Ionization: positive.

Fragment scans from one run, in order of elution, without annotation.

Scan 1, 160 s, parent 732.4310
ABUNDANT (above 30% of base peak)	115.0903, 102.0583, 84.0477, 86.0995, 70.0690
LESS ABUNDANT (5-30%)	404.2423, 226.1406, 188.0753, 136.0793, 680.3757, 265.2586, 282.2847, 141.1164, 226.1236, 95.0899, 524.3606, 121.1072, 646.3631, 546.8044, 634.3380, 485.3103, 518.3276, 458.2055, 643.3196, 351.1332, 523.2673, 447.7342, 232.1083, 493.0196, 85.0334, 184.0783, 474.1659, 517.3193, 459.7437, 465.2159

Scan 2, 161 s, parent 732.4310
ABUNDANT (above 30% of base peak)	115.0918, 84.0478, 102.0595, 226.1217, 517.3231
LESS ABUNDANT (5-30%)	548.3826, 404.2379, 282.2911, 70.0675, 86.0998, 279.1779, 582.3483, 723.4315, 680.3802, 549.3783, 136.0789, 510.3403, 530.2422, 97.0997, 453.2018, 518.7757, 291.1544, 657.3867, 655.7138, 141.0656, 524.3615

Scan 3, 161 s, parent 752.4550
ABUNDANT (above 30% of base peak)	226.1248, 136.0803, 115.0887, 249.1664
LESS ABUNDANT (5-30%)	247.1145, 620.3221, 169.1376, 198.1307, 246.1305, 389.1895, 231.1027, 655.4516, 203.1094, 673.4629, 523.2687, 274.1149, 621.3260, 264.1433, 250.1695, 344.1693, 749.3951, 396.3176, 278.1627, 412.2348, 208.1166, 233.1274, 371.1801, 169.1215, 188.1155, 227.1287, 637.4369, 182.1003, 312.1685, 395.3304, 137.0883, 124.1185

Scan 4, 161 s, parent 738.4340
ABUNDANT (above 30% of base peak)	115.0903, 84.0483, 226.1252, 120.0844, 70.0677, 102.0597, 86.1008
LESS ABUNDANT (5-30%)	282.2872, 231.1155, 302.1449, 233.1720, 230.1329, 304.1499, 507.2733, 121.0855, 394.3019, 283.2884, 198.1284, 249.1702, 384.3195, 689.4664, 136.0823, 208.1191, 310.1598, 260.1482, 656.3229, 278.1658, 186.0965, 116.0949, 141.1046, 196.1549, 604.3267, 231.0974, 181.0652, 653.3545, 736.3262

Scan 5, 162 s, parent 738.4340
ABUNDANT (above 30% of base peak)	115.0903, 102.0590, 120.0853, 226.1258, 84.0484
LESS ABUNDANT (5-30%)	86.1004, 604.3344, 136.0818, 689.4613, 249.1721, 282.2872, 70.0693, 227.1164, 373.2045, 203.1120, 507.2825, 508.2627, 103.0593, 265.1264, 198.1270, 552.8616, 282.1527, 185.0976, 396.2600, 395.2945, 199.1307, 509.2675, 121.0840, 186.0924, 260.1444, 268.2708, 462.2354, 605.3378, 463.2847, 725.3574, 326.1534

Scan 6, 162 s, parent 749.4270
ABUNDANT (above 30% of base peak)	115.0904, 226.1211, 102.0600, 136.0804, 84.0501
LESS ABUNDANT (5-30%)	70.0680, 86.0987, 620.3185, 249.1656, 280.1091, 120.0829, 389.1939, 198.1310, 673.4608, 551.2780, 124.1213, 231.1180, 246.1254, 169.1377, 260.1460, 72.0864, 388.1957, 199.1174, 265.2596, 633.3367, 168.0665, 551.3096, 685.3828, 95.0903, 226.1447, 264.1426, 231.1444, 332.2029, 429.7378, 208.1103, 393.3204

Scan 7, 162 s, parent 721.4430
ABUNDANT (above 30% of base peak)	115.0908, 226.1257, 86.0998, 84.0467, 102.0590
LESS ABUNDANT (5-30%)	282.2869, 70.0686, 231.1019, 689.4673, 198.1255, 227.1275, 196.1491, 570.3426, 339.2079, 101.0762, 136.0792, 278.1534, 213.0929, 394.3006, 249.1694, 203.1043, 169.1022, 418.2859, 276.1810, 292.1372, 664.4200, 116.0950, 265.2551, 260.1468, 141.1058, 561.2813
LOW ABUNDANCE (below 5%)	197.1342, 250.1677, 297.1602, 412.3168, 699.3897

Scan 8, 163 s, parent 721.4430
ABUNDANT (above 30% of base peak)	115.0906, 226.1262, 102.0587, 86.0995, 70.0686, 84.0480
LESS ABUNDANT (5-30%)	198.1294, 282.2910, 570.3377, 203.1071, 412.3170, 689.4643, 141.1072, 227.1236, 671.4542, 101.0743, 260.1481, 199.1855, 247.1175, 197.1328, 140.0762, 209.1001, 231.1015, 243.1194, 302.1476, 202.0921, 295.1857, 366.3173, 690.4547
LOW ABUNDANCE (below 5%)	250.1740, 96.0877, 191.0928, 373.2302, 393.3281, 294.1888, 313.6804

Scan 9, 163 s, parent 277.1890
ABUNDANT (above 30% of base peak)	179.1128, 235.1752
LESS ABUNDANT (5-30%)	133.9168, 131.0894, 167.9248, 132.9092, 219.1459, 149.9115, 236.1802, 180.1174, 123.0460, 129.0753, 150.9178, 95.0530, 91.0584, 168.9249, 135.0865, 151.9257, 119.0906, 117.0724, 107.0537, 163.0787, 150.9061, 159.0875, 217.1755, 168.1024
LOW ABUNDANCE (below 5%)	167.0917, 116.0679, 159.1208, 94.0749

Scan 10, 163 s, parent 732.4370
ABUNDANT (above 30% of base peak)	115.0915, 102.0579, 84.0487, 404.2341, 517.3281
LESS ABUNDANT (5-30%)	226.1284, 548.3850, 70.0682, 86.0989, 291.1523, 684.3030, 518.3158, 725.3762, 680.3863, 405.2450, 389.2295, 580.3260, 590.3060, 103.0629, 602.2823, 502.2453, 713.2858, 651.9382, 485.2103, 524.2656, 555.3516, 443.1717, 504.2773, 135.1178, 596.3543

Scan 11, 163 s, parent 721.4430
ABUNDANT (above 30% of base peak)	115.0905, 226.1254, 102.0596, 84.0484, 70.0693, 86.1003
LESS ABUNDANT (5-30%)	282.2858, 141.1072, 231.1050, 294.1905, 227.1244, 339.2130, 101.0759, 570.3465, 198.1299, 249.1683, 689.4592, 130.0522, 671.4460, 412.3124, 197.1387, 473.2982, 136.0807, 302.1411, 278.1587, 208.1168, 260.1450, 376.1552, 283.2898, 237.1316, 112.1134, 203.1087, 196.1513, 129.0697, 116.0950, 394.1676

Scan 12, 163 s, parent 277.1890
ABUNDANT (above 30% of base peak)	179.1127, 235.1775
LESS ABUNDANT (5-30%)	219.1456, 123.0479, 149.9128, 217.1630, 133.9148, 131.0883, 236.1793, 129.0736, 180.1140, 163.0813, 132.9102, 91.0578, 159.1212, 116.0648, 117.0753, 107.0526, 119.0910, 167.9230, 150.9199, 105.0717
LOW ABUNDANCE (below 5%)	161.0985, 201.0491, 173.1022

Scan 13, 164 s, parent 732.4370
ABUNDANT (above 30% of base peak)	102.0589, 115.0904, 84.0482, 404.2312, 70.0679, 226.1276
LESS ABUNDANT (5-30%)	517.3207, 86.1001, 518.3148, 319.1444, 291.1482, 282.2903, 680.3899, 694.3881, 458.2224, 208.1146, 301.1261, 431.2427, 518.7817, 518.2615, 265.2592, 504.2738, 662.3292, 199.1907, 97.0799, 681.3619

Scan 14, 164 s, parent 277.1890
ABUNDANT (above 30% of base peak)	179.1123, 235.1764
LESS ABUNDANT (5-30%)	123.0493, 236.1793, 133.9177, 180.1161, 132.9091, 163.0771, 219.1453, 131.0899, 149.9115, 217.1652, 91.0579, 159.1215, 107.0528
LOW ABUNDANCE (below 5%)	129.0733, 105.0717, 173.1000, 159.0830

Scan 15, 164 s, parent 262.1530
ABUNDANT (above 30% of base peak)	246.1198, 247.1259
LESS ABUNDANT (5-30%)	262.1514, 187.1027, 186.0968, 232.1020, 203.1366
LOW ABUNDANCE (below 5%)	233.1062

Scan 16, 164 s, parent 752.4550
ABUNDANT (above 30% of base peak)	115.0910, 136.0806, 226.1258, 70.0686, 249.1671, 102.0584
LESS ABUNDANT (5-30%)	84.0482, 198.1276, 183.1561, 86.1008, 247.1113, 231.1026, 412.2326, 203.1068, 169.1367, 389.1873, 91.0589, 620.3300, 523.2704, 211.1499, 183.1190, 246.1368, 181.1059, 153.1081, 243.1220, 116.0937, 188.1118, 561.3016, 227.1368, 124.1164, 101.0783, 140.0722, 278.1591, 397.3253, 579.3006, 621.3272

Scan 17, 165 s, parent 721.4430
ABUNDANT (above 30% of base peak)	115.0911, 226.1250, 84.0488, 86.1003, 70.0689, 102.0597
LESS ABUNDANT (5-30%)	282.2879, 141.1066, 260.1466, 197.1349, 249.1734, 339.2093, 231.1041, 570.3422, 227.1287, 412.3146, 199.1871, 473.2856, 302.1429, 294.1907, 243.1236, 101.0756, 203.1079, 198.1292, 224.1436, 671.4417, 373.2323, 208.1166, 130.0549, 278.1549, 689.4565, 116.0929, 284.1266, 85.0509, 181.1032, 394.3057

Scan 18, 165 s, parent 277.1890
ABUNDANT (above 30% of base peak)	235.1771, 179.1125
LESS ABUNDANT (5-30%)	236.1789, 219.1454, 217.1651, 131.0891, 123.0476, 133.9168, 163.0804, 132.9084, 107.0547, 129.0754
LOW ABUNDANCE (below 5%)	159.0876, 149.9127, 91.0590, 119.0863, 135.0861

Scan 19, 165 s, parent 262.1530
ABUNDANT (above 30% of base peak)	246.1197, 247.1264
LESS ABUNDANT (5-30%)	262.1520, 187.1056, 186.0965, 203.1367, 232.1039, 202.1287
LOW ABUNDANCE (below 5%)	248.1295

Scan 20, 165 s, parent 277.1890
ABUNDANT (above 30% of base peak)	235.1756, 179.1125
LESS ABUNDANT (5-30%)	219.1446, 132.9080, 180.1164, 217.1614, 123.0483, 236.1792, 163.0803, 129.0757, 131.0906, 107.0525, 128.0657
LOW ABUNDANCE (below 5%)	133.9165, 119.0878

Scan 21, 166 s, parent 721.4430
ABUNDANT (above 30% of base peak)	115.0913, 226.1255, 86.0994, 84.0496, 102.0589
LESS ABUNDANT (5-30%)	70.0688, 282.2876, 260.1451, 249.1674, 141.1044, 198.1304, 136.0817, 231.1025, 339.2143, 101.0760, 473.2941, 302.1446, 169.1024, 384.3236, 366.3087, 294.1850, 474.2913, 689.4685, 376.1629, 208.1133, 247.1155, 140.0765, 227.1319, 224.1441, 322.1848, 181.1063, 196.1460, 412.3175, 197.1357, 570.3284, 116.0938

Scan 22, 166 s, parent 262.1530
ABUNDANT (above 30% of base peak)	246.1198, 247.1253
LESS ABUNDANT (5-30%)	262.1522, 187.1043, 203.1367, 186.0969, 232.1037, 188.1100
LOW ABUNDANCE (below 5%)	202.1317

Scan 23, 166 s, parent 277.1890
ABUNDANT (above 30% of base peak)	179.1129, 235.1774
LESS ABUNDANT (5-30%)	236.1784, 219.1456, 180.1176, 129.0722, 217.1649, 131.0898, 91.0582, 123.0494, 149.9090, 105.0741, 132.9098, 133.9180
LOW ABUNDANCE (below 5%)	159.0855

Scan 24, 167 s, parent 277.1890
ABUNDANT (above 30% of base peak)	179.1118, 235.1760
LESS ABUNDANT (5-30%)	132.9085, 123.0482, 149.9127, 236.1797, 131.0894, 133.9156, 219.1435, 180.1143, 217.1656, 128.0663, 129.0753, 150.9198
LOW ABUNDANCE (below 5%)	163.0810, 159.1217, 159.0832

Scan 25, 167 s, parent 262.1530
ABUNDANT (above 30% of base peak)	246.1199, 247.1278
LESS ABUNDANT (5-30%)	262.1523, 203.1363, 232.1059, 186.0964, 187.1062, 146.1011
LOW ABUNDANCE (below 5%)	205.0769, 202.1294

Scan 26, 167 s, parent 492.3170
ABUNDANT (above 30% of base peak)	492.3179, 137.0732
LESS ABUNDANT (5-30%)	308.1324, 290.1239, 350.2407, 378.2313
LOW ABUNDANCE (below 5%)	204.1041, 248.1073, 138.0774

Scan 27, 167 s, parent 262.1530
ABUNDANT (above 30% of base peak)	246.1195, 247.1259
LESS ABUNDANT (5-30%)	262.1525, 203.1398, 187.1055, 232.1036, 186.0961, 248.1297
LOW ABUNDANCE (below 5%)	188.1110, 144.0847, 145.0929

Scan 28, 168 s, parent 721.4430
ABUNDANT (above 30% of base peak)	115.0912, 226.1258, 84.0488, 102.0592
LESS ABUNDANT (5-30%)	86.1011, 70.0702, 141.1056, 197.1393, 282.2871, 339.2185, 231.1038, 689.4642, 136.0790, 260.1499, 249.1680, 602.3135, 376.1504, 203.1109, 198.1314, 181.1067, 243.1165, 449.3360, 570.3413, 473.2870, 294.1980, 543.2756, 140.0716, 298.1616, 671.4490, 196.1543, 432.2104, 129.0685, 153.1051, 192.1052, 199.1880, 169.1013

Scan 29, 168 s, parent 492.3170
ABUNDANT (above 30% of base peak)	492.3168, 137.0735
LESS ABUNDANT (5-30%)	378.2339, 308.1311, 290.1204, 350.2430
LOW ABUNDANCE (below 5%)	308.1764, 138.0792, 309.1417, 474.3113

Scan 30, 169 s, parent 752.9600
ABUNDANT (above 30% of base peak)	136.0811, 183.1552, 115.0918, 70.0691, 102.0590, 211.1511, 249.1665
LESS ABUNDANT (5-30%)	84.0495, 86.0994, 274.1306, 226.1279, 169.1421, 277.1531, 231.1023, 282.2857, 348.3137, 233.1330, 119.0538, 124.1154, 689.4761, 389.1918, 170.1438, 620.3391, 198.1318, 72.0828, 137.0804, 203.1104, 278.1572, 184.1562, 460.2418, 485.2751, 621.3225, 589.2958, 247.1068, 330.1733, 350.1789

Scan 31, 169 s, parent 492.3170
ABUNDANT (above 30% of base peak)	492.3145, 137.0741
LESS ABUNDANT (5-30%)	308.1270, 350.2380, 378.2268, 290.1235, 379.2379
LOW ABUNDANCE (below 5%)	138.0778, 152.0333, 474.3133

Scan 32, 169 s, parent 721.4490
ABUNDANT (above 30% of base peak)	115.0915, 226.1279, 84.0471, 102.0583, 86.1010, 70.0694
LESS ABUNDANT (5-30%)	136.0816, 199.1870, 339.2173, 671.4414, 683.3607, 135.1219, 321.2032, 394.2993, 203.1079, 473.2820, 101.0777, 196.1423, 603.3224, 418.2267, 450.2466, 371.1759, 571.3322, 155.0837, 100.0738, 489.2321, 475.2373, 141.1306, 297.1608, 343.1885, 579.3533, 247.1150, 351.2110, 552.3123, 129.0670, 173.0970

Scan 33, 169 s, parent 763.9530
ABUNDANT (above 30% of base peak)	115.0901, 84.0485, 102.0588, 282.2863, 136.0828, 226.1273
LESS ABUNDANT (5-30%)	397.7139, 183.1559, 580.3611, 70.0716, 611.8668, 581.3500, 85.0436, 366.1585, 599.2903, 211.1543, 727.3266, 728.2744, 265.2552, 283.2868, 548.3819, 467.2681, 458.2086, 549.8226, 600.8759, 663.3307, 209.1197, 708.3628, 91.0641, 697.3616, 530.2371, 709.4186

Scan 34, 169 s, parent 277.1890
ABUNDANT (above 30% of base peak)	132.9088, 179.1143, 133.9158, 149.9141, 235.1755, 150.9171
LESS ABUNDANT (5-30%)	151.9274, 105.0725, 132.0963, 134.9149, 101.0262, 168.9405, 219.1532, 177.9108, 127.0544, 180.1157, 195.9286, 130.9154, 167.9197, 163.1335, 237.1156, 262.0994, 155.8022, 165.0559, 158.1148, 160.0475, 217.1690, 163.0775, 93.0805, 107.0899, 131.0947, 235.2320, 147.9229, 175.1568, 125.1062, 138.9577

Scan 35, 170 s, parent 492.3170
ABUNDANT (above 30% of base peak)	137.0726, 492.3177
LESS ABUNDANT (5-30%)	290.1227, 308.1263, 350.2278, 378.2386, 390.7913, 138.0773, 308.1422, 248.1016, 251.1161, 419.8562
LOW ABUNDANCE (below 5%)	147.0444, 456.2940, 412.3105, 475.2048, 143.0915, 390.7441, 152.0374, 317.2351, 70.0716, 459.2647

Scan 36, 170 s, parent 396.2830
ABUNDANT (above 30% of base peak)	142.0542, 334.2787
LESS ABUNDANT (5-30%)	300.2935, 396.2823, 117.0773, 295.2342, 106.0839, 335.2864, 102.0636, 121.0710, 278.2603, 82.0741, 123.0400, 117.0657, 96.0470, 137.1199, 155.0983, 83.0493, 100.1191, 124.0376, 277.2285, 378.2762, 81.0756, 150.0941, 249.0802, 276.8778, 124.0145, 132.0903, 152.0415, 223.1124, 107.0523, 143.0576, 144.0589, 169.0882, 208.0803, 227.1068

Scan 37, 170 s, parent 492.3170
ABUNDANT (above 30% of base peak)	137.0728, 492.3181
LESS ABUNDANT (5-30%)	138.0961, 308.1209, 378.2316, 267.8485, 191.8329, 456.2997, 290.1125, 292.0414, 456.8106, 394.2185, 389.7722, 138.0792, 99.1154, 152.0703, 221.0750
LOW ABUNDANCE (below 5%)	137.1080, 179.0813, 290.1317, 457.3753, 227.1114, 147.1207, 213.0337, 194.0618, 295.1324, 399.1835

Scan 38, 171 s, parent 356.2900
ABUNDANT (above 30% of base peak)	120.0694, 102.0597, 74.0642
LESS ABUNDANT (5-30%)	95.0898, 292.2697, 81.0763, 97.1035, 91.0592, 93.0746, 109.1042, 107.0902, 79.0613, 121.0717, 104.0618, 84.0495, 121.1062, 294.2431
LOW ABUNDANCE (below 5%)	75.0669, 77.0443, 56.0492, 83.0518, 106.0510

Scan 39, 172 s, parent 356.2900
ABUNDANT (above 30% of base peak)	74.0633, 102.0590, 120.0707
LESS ABUNDANT (5-30%)	95.0907, 93.0737, 84.0465, 109.1053, 67.0561, 88.0440, 81.0744, 185.9111, 79.0523, 106.0568, 56.0526, 103.0635, 121.0740, 222.1884
LOW ABUNDANCE (below 5%)	96.0472, 292.2732, 338.2777

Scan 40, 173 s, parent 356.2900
ABUNDANT (above 30% of base peak)	102.0587, 120.0687, 74.0639
LESS ABUNDANT (5-30%)	106.0516, 79.0591, 84.0480, 93.0735, 83.0896, 109.1026, 103.0616, 121.1056, 135.1225, 191.1065, 81.0747, 91.0531, 88.0414, 97.1028, 91.0615, 123.1243
LOW ABUNDANCE (below 5%)	75.0695
